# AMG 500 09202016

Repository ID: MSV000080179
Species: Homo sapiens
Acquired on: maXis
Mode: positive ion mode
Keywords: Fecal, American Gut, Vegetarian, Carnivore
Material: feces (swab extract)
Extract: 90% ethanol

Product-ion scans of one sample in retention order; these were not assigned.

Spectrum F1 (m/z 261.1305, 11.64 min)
mz,intensity
108.961,88
148.976,129
238.883,59
259.107,91
261.128,999

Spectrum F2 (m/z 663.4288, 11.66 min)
mz,intensity
85.098,42
86.119,21
95.050,17
112.076,24
227.201,34
228.201,41
332.096,26
523.473,289
524.475,66
525.499,21
563.044,19
650.557,25
661.294,18
663.430,999

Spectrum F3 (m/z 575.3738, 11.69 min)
mz,intensity
81.031,38
91.054,41
100.074,40
117.087,46
149.133,51
175.138,45
179.118,39
186.126,50
207.173,41
292.715,71
333.285,37
393.213,57
519.380,40
575.375,999

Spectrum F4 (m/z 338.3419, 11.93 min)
mz,intensity
83.086,140
88.075,118
114.085,125
123.117,114
133.100,118
136.118,99
156.136,95
179.188,95
197.048,129
232.912,92
268.271,129
319.245,121
324.921,136
338.342,999

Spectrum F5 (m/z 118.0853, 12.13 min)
mz,intensity
118.043,114
118.086,999
118.316,49

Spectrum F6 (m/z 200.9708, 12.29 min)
mz,intensity
97.939,90
114.943,72
130.946,125
138.967,85
155.974,400
156.978,87
160.949,118
169.936,85
172.970,113
173.110,102
177.953,346
182.962,300
199.134,95
200.972,999

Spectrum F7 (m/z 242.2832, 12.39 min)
mz,intensity
85.098,66
99.116,100
199.940,90
242.285,999

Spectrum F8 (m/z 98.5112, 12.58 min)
mz,intensity
87.003,869
95.514,135
96.009,999
97.003,116

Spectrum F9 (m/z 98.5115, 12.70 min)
mz,intensity
77.999,165
78.999,94
86.007,185
87.004,638
87.089,28
92.941,81
95.010,468
96.008,999
97.011,322

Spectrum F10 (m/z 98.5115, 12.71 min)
mz,intensity
77.998,31
86.006,77
87.003,539
87.081,52
88.003,41
90.944,47
95.009,40
96.008,999
97.009,353

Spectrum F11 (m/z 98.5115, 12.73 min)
mz,intensity
78.000,42
81.999,30
84.032,29
86.004,56
86.924,60
87.004,999
87.031,24
87.103,60
88.006,151
88.951,34
89.005,44
95.010,97
96.008,867
97.010,344

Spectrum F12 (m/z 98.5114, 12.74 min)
mz,intensity
77.999,90
86.005,233
87.003,890
88.005,153
88.957,46
89.009,60
90.947,97
95.014,75
95.089,26
96.008,999
96.128,23
97.011,66
